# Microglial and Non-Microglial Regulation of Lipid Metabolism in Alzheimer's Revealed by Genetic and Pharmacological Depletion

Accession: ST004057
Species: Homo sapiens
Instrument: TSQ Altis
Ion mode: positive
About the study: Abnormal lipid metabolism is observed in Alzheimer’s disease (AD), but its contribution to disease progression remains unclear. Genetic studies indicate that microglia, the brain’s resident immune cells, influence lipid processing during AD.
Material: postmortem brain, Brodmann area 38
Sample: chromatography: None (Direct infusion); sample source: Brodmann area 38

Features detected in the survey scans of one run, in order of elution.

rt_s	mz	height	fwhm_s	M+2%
29	431.5	2.2e4	7	-
30	201.0	9.1e4	4	-
30	353.1	9.0e4	3	-
30	429.3	8.9e4	2	-
30	599.5	7.8e4	4	-
30	435.3	7.6e4	6	-
30	238.0	7.1e4	3	-
30	487.3	6.1e4	4	-
30	570.9	6.0e4	6	-
30	490.3	6.0e4	6	-
30	491.7	4.9e4	4	-
30	346.2	3.0e4	4	-
30	440.0	2.4e4	7	-
30	260.1	2.1e4	4	-
30	493.3	1.0e5	5	-
30	562.1	9.1e4	4	-
30	471.3	8.8e4	9	-
30	475.1	8.7e4	6	-
30	478.3	8.6e4	3	-
30	494.2	8.2e4	4	-
30	486.3	7.5e4	3	-
30	495.4	7.3e4	5	-
30	477.1	7.2e4	2	-
30	402.1	6.0e4	3	-
30	404.8	5.4e4	2	-
30	499.8	5.2e4	4	-
30	470.6	5.1e4	8	-
30	403.1	5.0e4	3	-
30	498.5	4.6e4	3	-
30	480.3	4.1e4	4	-
30	485.6	2.0e4	6	-
31	320.1	1.1e5	3	-
31	587.1	1.0e5	5	-
31	566.6	9.9e4	5	-
31	562.6	9.8e4	3	-
31	585.5	9.2e4	3	-
31	589.9	8.7e4	4	-
31	589.3	8.6e4	3	-
31	583.5	8.1e4	6	-
31	587.8	7.6e4	7	-
31	431.2	7.6e4	7	-
31	476.2	6.1e4	7	-
31	434.2	5.6e4	10	-
31	439.3	4.5e4	4	-
31	509.6	9.1e3	7	-
32	453.2	1.1e5	5	-
32	545.6	9.1e4	4	-
32	598.1	9.1e4	4	-
32	457.2	9.0e4	3	-
32	524.2	7.6e4	2	-
32	420.1	6.8e4	5	-
32	454.2	5.9e4	6	-
32	418.1	5.9e4	9	-
32	515.3	5.5e4	3	-
32	456.4	5.5e4	2	-
32	455.3	3.8e4	7	-
32	511.5	3.5e4	4	-
32	525.7	2.7e4	4	-
32	526.6	2.5e4	3	-
32	332.4	2.3e4	6	-
33	238.1	1.1e5	2	-
33	411.3	1.1e5	2	-
33	241.9	1.0e5	3	-
33	345.1	1.0e5	4	-
33	421.2	1.0e5	3	-
33	416.1	9.9e4	5	-
33	355.2	9.6e4	2	-
33	451.3	9.5e4	5	-
33	443.3	9.3e4	4	-
33	472.2	9.1e4	11	-
33	442.2	9.1e4	3	-
33	538.9	8.9e4	2	-
33	538.3	8.6e4	6	-
33	446.2	8.4e4	4	-
33	410.1	8.2e4	4	-
33	546.3	6.9e4	4	-
33	540.2	6.5e4	5	-
33	423.9	6.4e4	4	-
33	543.0	6.3e4	6	-
33	445.2	5.9e4	4	-
33	414.7	5.8e4	6	-
33	539.4	5.6e4	5	-
33	423.1	5.5e4	3	-
33	435.0	5.5e4	8	-
33	452.2	5.3e4	3	-
33	543.5	5.2e4	6	-
33	427.2	4.6e4	3	-
33	341.1	4.5e4	6	-
33	448.2	3.8e4	3	-
33	435.8	3.1e4	5	-
33	428.0	2.4e4	6	-
33	341.9	2.4e4	4	-
34	469.1	9.6e4	4	-
34	415.2	9.2e4	6	-
34	417.0	7.8e4	4	-
34	491.2	7.0e4	6	-
34	410.6	6.9e4	4	-
34	455.1	6.2e4	6	-
34	483.0	6.1e4	3	-
34	408.9	5.3e4	6	-
34	488.1	5.2e4	5	-
34	471.1	4.9e4	4	-
34	417.6	3.5e4	6	-
34	314.2	2.4e4	6	-
34	475.5	1.9e4	6	-
34	222.0	1.5e4	6	-
34	525.2	1.0e5	9	-
34	398.3	9.6e4	3	-
34	524.6	9.5e4	5	-
34	465.2	9.3e4	3	-
34	467.0	9.1e4	3	-
34	533.4	9.0e4	5	-
34	419.2	8.7e4	3	-
34	529.3	8.0e4	5	-
34	532.4	7.6e4	4	-
34	466.2	7.4e4	2	-
34	464.3	5.9e4	5	-
35	483.2	1.0e5	5	-
35	486.2	1.0e5	3	-
35	485.3	1.0e5	3	-
35	478.0	1.0e5	5	-
35	389.2	8.6e4	5	-
35	402.2	5.3e4	9	-
35	392.6	5.2e4	4	-
35	387.0	5.1e4	4	-
35	390.6	2.9e4	6	-
36	203.0	1.1e5	6	-
36	495.3	1.0e5	3	-
36	449.2	1.0e5	3	-
36	584.0	9.7e4	4	-
36	234.1	9.1e4	6	-
36	502.3	9.1e4	3	-
36	206.0	8.9e4	6	-
36	377.2	8.8e4	3	-
36	448.2	8.2e4	3	-
36	487.2	8.2e4	6	-
36	231.0	7.8e4	4	-
36	531.2	7.5e4	4	-
36	584.7	6.9e4	6	-
36	534.2	6.4e4	5	-
36	598.4	6.2e4	3	-
36	500.7	4.0e4	2	-
36	498.2	3.4e4	2	-
36	536.2	3.1e4	5	-
36	382.1	2.4e4	3	-
36	484.7	2.3e4	3	-
37	315.1	9.6e4	3	-
37	489.3	9.2e4	5	-
37	403.1	9.0e4	4	-
37	433.1	7.6e4	5	-
37	407.9	7.6e4	3	-
37	403.8	7.3e4	5	-
37	492.6	6.1e4	8	-
37	428.3	5.3e4	6	-
37	317.1	5.0e4	3	-
37	427.3	4.8e4	3	-
37	494.5	4.3e4	5	-
37	430.3	4.3e4	3	-
37	434.0	4.0e4	6	-
37	332.1	3.6e4	5	-
37	425.6	2.8e4	4	-
37	432.1	2.7e4	6	-
37	497.6	2.6e4	10	-
38	556.5	1.0e5	6	-
38	522.4	9.6e4	6	-
38	362.2	9.3e4	3	-
38	521.2	8.5e4	2	-
38	512.2	8.4e4	4	-
38	524.2	8.3e4	3	-
38	530.2	8.1e4	6	-
38	443.2	7.3e4	8	-
38	516.3	7.2e4	6	-
38	525.7	7.2e4	4	-
38	518.2	7.0e4	3	-
38	358.1	6.9e4	6	-
38	526.5	6.7e4	2	-
38	580.2	6.7e4	4	-
38	513.0	6.5e4	5	-
38	523.3	6.1e4	3	-
38	528.2	4.7e4	5	-
38	240.1	4.0e4	3	-
38	517.3	4.0e4	4	-
38	597.6	3.0e4	7	-
38	220.1	2.4e4	5	-
38	358.6	2.3e4	3	-
38	222.1	2.2e4	5	-
38	424.8	1.7e4	3	-
38	421.1	8.7e4	3	-
38	414.2	8.2e4	3	-
38	477.2	8.0e4	3	-
38	412.0	7.6e4	4	-
38	420.3	7.5e4	3	-
38	417.0	6.2e4	6	-
38	475.2	6.0e4	5	-
38	276.1	5.6e4	4	-
38	423.2	5.6e4	2	-
38	323.1	5.5e4	3	-
38	324.2	2.8e4	6	-
38	482.2	2.2e4	4	-
38	474.4	2.1e4	3	-
39	372.2	1.0e5	7	-
39	545.5	9.0e4	4	-
39	425.2	8.4e4	6	-
39	429.2	8.2e4	5	-
39	431.1	6.7e4	3	-
39	383.3	3.4e4	5	-
39	449.8	2.1e4	14	-
39	458.6	6.3e3	8	-
40	465.2	9.7e4	5	-
40	569.6	9.5e4	3	-
40	572.6	9.1e4	4	-
40	493.4	7.9e4	7	-
40	463.2	7.9e4	4	-
40	461.3	7.3e4	5	-
40	467.1	7.2e4	3	-
40	290.1	7.1e4	6	-
40	462.1	6.6e4	6	-
40	464.1	6.2e4	4	-
40	469.1	5.7e4	3	-
40	457.2	4.5e4	3	-
40	514.0	4.4e4	8	-
40	468.1	3.7e4	4	-
40	460.3	3.5e4	6	-
40	459.0	3.2e4	5	-
40	471.2	2.3e4	3	-
40	541.1	2.2e4	8	-
40	248.0	1.3e4	6	-
40	442.6	1.0e4	9	-
41	435.2	1.1e5	2	-
41	396.0	1.0e5	4	-
41	335.0	1.0e5	3	-
41	347.2	1.0e5	4	-
41	399.3	1.0e5	5	-
41	586.2	1.0e5	4	-
41	452.2	9.8e4	4	-
41	331.1	9.3e4	3	-
41	353.1	9.2e4	3	-
41	332.2	7.4e4	3	-
41	352.2	6.9e4	4	-
41	330.3	6.6e4	3	-
41	345.1	6.4e4	3	-
41	200.2	6.3e4	3	-
41	436.2	6.0e4	4	-
41	354.0	4.1e4	6	-
41	242.0	3.9e4	3	-
41	444.2	3.6e4	6	-
41	406.2	3.5e4	3	-
41	456.1	2.4e4	7	-
42	237.1	1.1e5	3	-
42	445.1	9.3e4	3	-
42	210.0	7.6e4	8	-
42	417.3	7.4e4	6	-
42	419.2	7.4e4	9	-
42	449.2	6.6e4	3	-
42	418.3	5.8e4	3	-
42	416.4	5.3e4	7	-
42	450.2	5.1e4	5	-
42	414.5	1.3e4	7	-
42	522.4	1.0e5	3	-
42	511.3	9.7e4	4	-
42	517.5	9.6e4	3	-
42	524.2	9.3e4	3	-
42	516.3	8.9e4	4	-
42	288.1	8.6e4	4	-
42	515.2	8.2e4	3	-
42	447.1	7.8e4	3	-
42	387.0	7.6e4	3	-
42	513.4	6.2e4	6	-
42	516.8	5.9e4	6	-
42	512.3	5.6e4	4	-
42	525.4	5.5e4	3	-
42	520.7	4.0e4	4	-
42	561.7	2.8e4	6	-
43	562.5	1.1e5	7	-
43	439.3	1.0e5	3	-
43	420.1	1.0e5	5	-
43	429.2	1.0e5	3	-
43	315.1	9.4e4	4	-
43	317.1	9.3e4	4	-
43	428.2	8.9e4	3	-
43	423.3	8.6e4	5	-
43	224.0	6.9e4	2	-
43	435.3	6.8e4	5	-
43	440.2	5.7e4	3	-
43	430.0	5.4e4	6	-
43	427.3	5.1e4	3	-
43	310.1	5.1e4	5	-
43	432.2	4.6e4	4	-
43	308.3	2.1e4	9	-
43	378.0	1.2e4	4	-
43	510.6	5.6e3	7	-
44	583.2	1.1e5	6	-
44	584.6	1.0e5	7	-
44	397.2	1.0e5	6	-
44	214.1	1.0e5	3	-
44	479.2	1.0e5	3	-
44	320.1	9.8e4	3	-
44	391.2	8.9e4	8	-
44	404.2	8.9e4	3	-
44	473.2	8.8e4	4	-
44	568.4	8.1e4	5	-
44	509.3	7.7e4	6	-
44	589.0	6.7e4	7	-
44	578.8	6.1e4	4	-
44	499.8	6.1e4	5	-
44	480.3	5.5e4	8	-
44	403.2	5.2e4	3	-
44	578.1	5.1e4	3	-
44	500.5	4.9e4	5	-
44	504.9	4.6e4	4	-
44	507.0	4.4e4	5	-
44	482.9	4.2e4	4	-
44	401.4	3.8e4	3	-
44	482.2	3.6e4	2	-
44	400.9	3.4e4	7	-
44	508.4	3.3e4	5	-
44	484.6	2.7e4	5	-
44	408.2	2.7e4	3	-
44	287.6	6.5e3	4	-
45	498.2	1.0e5	3	-
45	501.2	1.0e5	3	-
45	344.2	1.0e5	5	-
45	499.0	7.4e4	4	-
45	256.1	4.8e4	4	-
45	359.2	4.4e4	3	-
46	571.6	9.9e4	3	-
46	385.2	9.9e4	3	-
46	260.0	8.5e4	4	-
46	442.2	8.1e4	5	-
46	390.2	7.3e4	4	-
46	566.9	6.6e4	4	-
46	447.2	6.2e4	7	-
46	387.1	6.0e4	4	-
46	543.7	5.8e4	6	-
46	449.2	5.5e4	3	-
46	456.1	5.2e4	2	-
46	388.2	4.9e4	3	-
46	386.1	4.5e4	6	-
46	450.9	4.2e4	3	-
46	441.3	3.9e4	3	-
46	460.2	3.6e4	3	-
46	450.2	3.1e4	5	-
47	584.0	1.0e5	5	-
47	587.5	9.9e4	4	-
47	586.1	9.8e4	3	-
47	598.4	8.6e4	4	-
47	341.2	8.6e4	3	-
47	485.2	8.2e4	6	-
47	483.3	8.2e4	2	-
47	434.1	7.5e4	4	-
47	431.4	7.5e4	4	-
47	463.2	7.3e4	4	-
47	464.2	7.0e4	4	-
47	435.2	6.2e4	5	-
47	476.4	5.9e4	3	-
47	461.2	5.0e4	3	-
47	433.2	5.0e4	3	-
47	459.2	4.9e4	3	-
47	432.3	4.8e4	4	-
47	462.3	4.1e4	6	-
47	475.0	4.0e4	4	-
47	492.0	3.9e4	10	-
47	457.5	2.6e4	3	-
47	475.5	2.3e4	3	-
47	458.5	2.0e4	4	-
47	486.9	2.0e4	6	-
47	511.6	8.9e3	6	-
47	254.1	1.0e5	5	-
47	477.2	9.8e4	5	-
47	482.5	9.4e4	2	-
47	596.9	9.4e4	6	-
47	478.3	8.6e4	4	-
47	527.2	8.5e4	3	-
47	481.3	8.5e4	6	-
47	487.2	8.4e4	5	-
47	486.3	7.9e4	2	-
47	469.0	7.8e4	2	-
47	467.0	7.8e4	3	-
47	533.6	7.6e4	7	-
47	383.1	7.6e4	4	-
47	202.1	7.0e4	3	-
47	488.1	6.8e4	6	-
47	465.2	6.4e4	3	-
47	332.2	6.0e4	2	-
47	491.0	5.7e4	5	-
47	471.2	5.4e4	5	-
47	469.5	5.3e4	4	-
47	472.2	5.2e4	3	-
47	467.5	5.1e4	5	-
47	484.3	5.0e4	2	-
47	473.9	4.9e4	6	-
47	466.2	4.4e4	3	-
47	200.1	4.2e4	4	-
47	203.0	4.2e4	3	-
47	490.2	4.0e4	4	-
47	526.4	3.3e4	3	-
47	492.8	2.6e4	8	-
47	382.2	2.6e4	5	-
47	353.3	1.4e4	9	-
47	453.8	1.0e4	5	-
